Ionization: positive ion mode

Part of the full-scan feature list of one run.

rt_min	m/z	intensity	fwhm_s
6.56	508.300	3.8e3	3
6.56	355.068	3.3e3	3
6.57	637.265	4.3e3	7
6.57	452.369	4.5e3	5
6.57	217.107	4.4e3	2
6.58	489.361	6.5e3	37
6.58	184.985	5.0e3	11
6.58	125.084	4.9e3	19
6.58	319.136	3.5e3	8
6.58	326.380	4.0e3	3
6.58	621.297	3.8e3	7
6.59	787.596	3.3e3	6
6.59	184.003	7.9e3	31
6.60	272.933	5.3e3	8
6.60	236.999	3.5e3	2
6.62	459.218	1.0e4	4
6.62	440.409	6.6e3	3
6.62	229.139	4.1e3	11
6.62	502.262	7.8e3	4
6.62	506.326	7.2e3	3
6.63	251.636	1.1e4	4
6.63	414.356	7.0e3	3
6.63	273.667	1.2e4	3
6.63	486.293	1.0e4	4
6.63	625.395	5.3e3	3
6.63	274.165	3.6e3	3
6.63	133.063	3.3e3	72
6.64	530.359	4.4e3	2
6.64	293.663	7.4e3	3
6.64	570.352	3.2e3	3
6.65	450.290	6.4e3	15
6.65	217.104	5.0e3	5
6.65	468.307	1.5e4	3
6.65	810.555	3.7e3	3
6.66	368.347	4.0e3	3
6.66	368.352	4.2e3	3
6.66	400.271	3.6e3	3
6.67	736.483	8.1e3	3
6.67	272.933	4.6e3	12
6.67	787.605	3.8e3	6
6.67	274.656	8.2e3	3
6.67	236.999	3.1e3	2
6.68	766.528	6.4e3	4
6.68	806.573	3.8e3	2
6.69	506.324	1.3e4	3
6.70	692.456	6.9e3	4
6.70	722.503	9.5e3	4
6.70	394.349	4.6e3	3
6.70	229.139	4.5e3	6
6.71	349.294	1.8e4	3
6.71	350.325	1.8e4	3
6.71	330.245	9.3e3	4
6.71	151.096	7.2e3	3
6.71	272.936	4.3e3	4
6.71	389.220	3.5e3	3
6.71	236.999	3.4e3	3
6.72	343.225	5.8e3	2
6.72	400.274	3.7e3	3
6.72	228.233	9.6e3	3
6.72	165.988	7.0e3	17
6.72	251.632	3.4e3	5
6.73	678.476	1.2e4	4
6.73	452.312	1.4e4	4
6.73	648.430	6.7e3	4
6.74	239.966	5.2e3	4
6.74	634.451	1.5e4	4
6.74	231.907	3.4e3	4
6.75	261.130	3.8e3	13
6.75	639.407	3.7e3	5
6.75	165.046	3.5e3	33
6.75	412.773	3.2e3	3
6.76	218.151	3.3e3	21
6.76	604.400	5.8e3	3
6.76	538.342	3.4e3	17
6.77	590.426	1.8e4	4
6.77	595.378	4.0e3	4
6.78	551.353	5.1e3	4
6.79	546.398	1.6e4	4
6.79	677.338	7.0e3	3
6.80	490.331	7.2e3	3
6.80	534.390	3.8e3	4
6.80	560.381	4.8e3	4
6.80	536.371	4.0e3	6
6.80	762.593	3.3e3	7
6.81	502.372	1.1e4	5
6.81	507.330	8.0e3	4
6.82	463.300	8.6e3	4
6.82	458.351	6.0e3	3
6.83	419.274	9.5e3	5
6.83	458.344	6.0e3	3
6.83	360.361	7.1e3	3
6.84	375.250	8.3e3	5
6.84	115.963	7.7e3	152
6.85	450.354	5.8e3	2
6.85	516.358	4.0e3	4
6.85	428.584	6.2e3	2
6.85	722.513	4.4e3	5
6.85	574.388	3.6e3	3
6.86	496.376	4.0e3	3
6.88	341.303	1.9e4	4
6.88	260.638	4.9e3	3
6.88	229.142	4.2e3	4
6.88	261.133	3.8e3	3
6.89	330.246	1.2e4	3
6.89	165.989	8.6e3	15
6.89	438.298	3.9e3	7
6.90	454.389	1.2e4	3
6.90	427.307	3.8e3	6
6.90	82.015	3.6e3	16
6.90	546.354	1.1e4	3
6.90	125.083	6.3e3	8
6.91	104.107	1.2e4	4
6.91	281.662	9.7e3	3
6.92	117.959	3.3e3	73
6.93	217.107	6.0e3	3
6.94	354.283	3.1e3	18
6.94	229.139	4.7e3	19
6.94	272.933	3.1e3	6
6.95	603.531	4.4e3	13
6.95	400.380	4.3e3	3
6.95	217.104	6.0e3	17
6.97	309.203	8.4e3	3
6.97	297.239	3.4e3	5
6.98	343.284	3.8e3	14
6.98	225.911	9.3e3	61
6.98	465.238	3.0e3	2
7.00	548.407	3.1e3	13
7.00	441.188	1.1e4	4
7.00	425.424	5.4e3	2
7.00	368.257	4.3e3	3
7.00	329.159	3.4e3	3
7.01	198.941	1.4e4	1
7.01	101.949	1.0e4	2
7.01	338.346	8.8e3	2
7.01	231.908	8.0e3	2
7.01	255.945	6.4e3	3
7.01	151.035	6.4e3	18
7.01	280.095	4.6e3	6
7.01	77.038	4.0e3	1
7.02	448.290	9.4e3	3
7.02	403.231	5.0e3	3
7.02	285.241	3.6e3	4
7.02	269.643	1.1e4	4
7.02	566.277	8.5e3	3
7.02	600.471	3.4e3	3
7.03	501.297	1.5e4	3
7.03	538.244	1.0e4	3
7.03	518.255	1.0e4	4
7.03	461.262	9.8e3	3
7.03	726.554	5.0e3	6
7.03	867.539	4.0e3	5
7.03	302.615	4.0e3	4
7.03	583.266	3.6e3	4
7.03	482.721	1.9e4	3
7.03	310.309	8.8e3	3
7.03	273.166	7.0e3	4
7.03	500.243	6.2e3	5
7.03	482.836	4.2e3	2
7.03	290.140	3.9e3	3
7.03	588.258	3.7e3	4
7.03	279.612	3.4e3	2
7.04	541.292	4.7e3	3
7.04	177.956	3.2e3	11
7.04	556.446	3.2e3	4
7.05	514.331	5.2e3	3
7.05	273.670	4.7e3	4
7.05	631.328	1.6e4	3
7.05	646.277	1.1e4	3
7.05	614.332	5.1e3	3
7.05	530.377	4.9e3	3
7.05	370.366	3.4e3	4
7.06	506.361	1.9e4	3
7.06	323.638	1.0e4	4
7.06	592.346	6.7e3	4
7.06	294.187	6.7e3	3
7.06	184.073	6.6e3	3
7.06	526.023	6.3e3	2
7.06	303.191	5.0e3	3
7.06	491.791	4.6e3	3
7.06	283.175	4.0e3	5
7.06	535.356	4.0e3	3
7.06	554.334	3.6e3	3
7.06	290.669	2.0e4	4
7.06	625.312	9.9e3	3
7.06	626.303	5.3e3	3
7.06	315.650	5.1e3	3
7.06	491.801	4.3e3	3
7.06	311.163	4.2e3	3
7.06	552.333	3.8e3	3
7.06	512.416	3.7e3	3
7.06	630.301	3.6e3	3
7.06	468.440	3.4e3	2
7.07	735.416	1.4e4	3
7.07	467.298	3.8e3	3
7.09	229.142	4.5e3	3
7.09	501.341	6.7e3	3
7.09	371.766	3.7e3	48
7.09	468.388	3.5e3	2
7.11	429.320	3.2e3	4
7.11	385.293	3.9e3	4
7.11	372.272	3.2e3	2
7.12	339.288	5.6e3	12
7.12	475.281	4.2e3	8
7.12	438.302	4.2e3	3
7.13	341.266	5.8e3	3
7.13	297.240	5.1e3	4
7.13	184.001	4.4e3	4
7.13	400.273	4.4e3	33
7.13	724.530	3.9e3	5
7.13	156.041	3.6e3	12
7.13	437.192	3.6e3	37
7.13	508.338	1.8e4	3
7.14	217.104	6.0e3	8
7.14	261.130	5.0e3	6
7.14	184.004	4.6e3	5
7.14	438.295	4.2e3	11
7.14	359.240	3.1e3	24
7.15	344.261	1.4e4	4
7.15	572.368	9.7e3	4
7.15	398.761	3.1e3	19
7.15	294.669	6.4e3	4
7.16	504.343	4.0e3	4
7.17	217.107	5.8e3	2
7.17	383.204	3.1e3	11
7.17	443.252	1.4e4	54
7.17	706.525	4.8e3	4
7.17	538.345	3.1e3	7
7.18	167.987	3.4e3	44
7.19	399.770	1.0e4	68
7.19	548.407	4.2e3	25
7.19	409.289	3.4e3	3
7.21	341.179	1.2e4	3
7.21	359.151	3.4e3	2
7.22	388.394	5.0e3	2
7.22	502.265	3.6e3	3
7.22	285.221	3.1e3	4
7.22	461.233	1.5e4	3
7.22	300.289	7.6e3	3
7.22	445.268	6.8e3	3
7.22	484.250	5.5e3	4
7.22	485.301	5.4e3	3
7.22	259.170	4.0e3	3
7.22	534.301	3.4e3	3
7.22	567.273	3.3e3	3
7.23	466.720	1.5e4	2
7.23	294.315	1.4e4	3
7.23	522.248	7.7e3	3
7.23	253.649	4.8e3	3
7.23	312.325	4.4e3	4
7.23	448.315	4.1e3	3
7.23	392.288	3.1e3	5
7.24	752.518	6.3e3	16
7.24	502.259	4.0e3	3
7.24	261.643	3.4e3	3
7.24	778.534	3.3e3	5
7.24	829.547	3.1e3	8
7.24	456.404	1.4e4	3
7.24	530.358	6.0e3	3
7.24	548.294	4.1e3	2
7.25	733.400	9.9e3	3
7.25	527.315	3.7e3	9
7.25	274.673	9.2e3	4
7.25	512.406	4.6e3	3
7.25	339.289	3.5e3	11
7.26	104.107	1.9e4	3
7.26	526.313	1.4e4	9
7.26	341.304	3.7e3	13
7.27	505.223	3.5e3	11
7.27	445.121	3.4e3	2
7.27	548.299	3.6e3	4
7.28	282.281	3.6e3	4
7.30	751.412	9.9e3	3
7.31	492.344	2.0e4	4
7.31	261.130	5.4e3	7
7.31	340.391	4.6e3	4
7.31	412.776	4.3e3	36
7.32	413.271	6.4e3	5
7.33	167.988	3.7e3	25
7.33	69.994	3.6e3	61
7.33	263.237	3.5e3	3
7.33	355.284	3.2e3	10
7.33	337.276	3.1e3	4
7.33	536.406	5.3e3	3
7.33	577.518	4.0e3	46
7.34	538.341	3.6e3	10
7.35	317.179	1.1e4	3
7.35	335.153	8.3e3	3
7.35	125.085	8.7e3	30
7.36	311.255	3.3e3	6
7.37	344.261	2.2e4	3
7.37	504.349	3.9e3	4
7.37	747.592	3.3e3	7
7.37	326.305	8.2e3	5
7.37	217.104	7.3e3	9
7.37	284.910	3.1e3	9
7.38	142.980	6.7e3	7
7.38	383.202	3.6e3	8
7.39	538.341	4.0e3	3
7.39	371.764	3.5e3	4
7.39	125.083	8.8e3	2
7.39	478.328	8.0e3	50
7.39	437.194	4.1e3	30
7.40	261.130	5.8e3	6
7.41	735.416	1.6e4	2
7.42	412.781	3.3e3	3
7.42	516.384	3.1e3	8
7.42	229.143	5.5e3	12
7.42	450.292	5.4e3	16
7.43	182.962	4.3e3	79
7.43	747.591	3.6e3	2
7.44	546.484	1.1e4	21
7.44	308.191	7.2e3	3
7.44	369.185	6.4e3	3
7.44	577.517	4.6e3	6
7.44	465.238	4.3e3	24
7.44	133.064	4.2e3	81
7.44	798.534	4.1e3	6
7.44	333.237	3.6e3	3
7.44	326.164	4.6e3	3
7.44	412.777	3.5e3	17
7.45	833.589	4.4e3	14
7.45	727.562	3.3e3	8
7.45	371.768	3.2e3	5
7.46	373.211	1.3e4	3
7.46	385.166	1.3e4	3
7.46	311.238	1.1e4	3
7.46	351.220	5.1e3	3
7.46	518.360	3.9e3	4
7.46	766.572	3.2e3	7
7.46	727.571	3.2e3	3
7.47	338.340	3.8e3	21
7.47	709.490	3.6e3	59
7.47	747.601	3.3e3	2
7.48	354.284	4.2e3	32
7.48	445.335	3.3e3	14
7.48	606.553	3.1e3	17
7.48	305.247	2.0e4	3
7.48	383.276	3.9e3	3
7.48	284.910	3.1e3	7
7.49	378.299	6.0e3	6
7.49	229.139	5.5e3	3
7.49	337.104	4.4e3	63
7.49	166.106	4.4e3	22
7.49	280.095	3.6e3	6
7.49	562.422	3.5e3	4
7.50	679.416	5.2e3	3
7.50	362.237	3.3e3	7
7.50	605.548	6.9e3	92
7.50	217.104	6.8e3	13
7.50	472.360	5.1e3	40
7.50	142.983	5.0e3	3
7.50	359.241	3.8e3	17
7.51	332.331	1.1e4	2
7.51	280.099	8.4e3	7
7.51	241.886	7.5e3	2
7.51	151.034	7.2e3	2
7.51	256.263	1.4e4	4
7.51	504.343	4.5e3	24
7.51	445.339	3.3e3	3
7.52	752.515	9.4e3	2
7.53	343.286	9.4e3	21
7.53	577.517	4.7e3	1
7.53	805.552	3.7e3	9
7.54	311.152	1.8e4	3
7.54	352.177	1.8e4	3
7.54	255.232	9.2e3	3
7.54	334.205	8.1e3	3
7.54	318.227	7.3e3	2
7.54	293.178	6.6e3	2
7.54	422.271	3.4e3	4
7.55	762.584	1.6e4	3
7.55	370.277	4.2e3	4
7.55	310.310	3.5e3	11
7.55	309.147	3.5e3	3
7.55	280.095	3.2e3	4
7.56	368.199	1.9e4	2
7.56	735.670	1.6e4	2
7.56	796.541	6.5e3	4
7.56	742.775	5.9e3	2
7.56	360.210	4.6e3	3
7.56	484.438	4.0e3	2
7.56	455.179	1.8e4	3
7.56	159.076	1.2e4	3
7.56	377.184	1.2e4	3
7.56	721.190	1.1e4	2
7.56	714.737	8.4e3	2
7.56	804.400	6.8e3	3
7.56	473.411	6.5e3	2
7.56	753.361	6.1e3	3
7.56	325.139	5.5e3	3
7.56	510.451	4.9e3	4
7.56	529.256	4.7e3	3
7.57	378.182	5.8e3	3
7.57	741.403	1.5e4	3
7.58	633.520	4.9e3	3
7.58	118.065	1.7e4	213
7.58	733.379	1.3e4	3
7.58	327.216	1.2e4	3
7.58	740.479	6.1e3	3
7.58	411.180	5.8e3	3
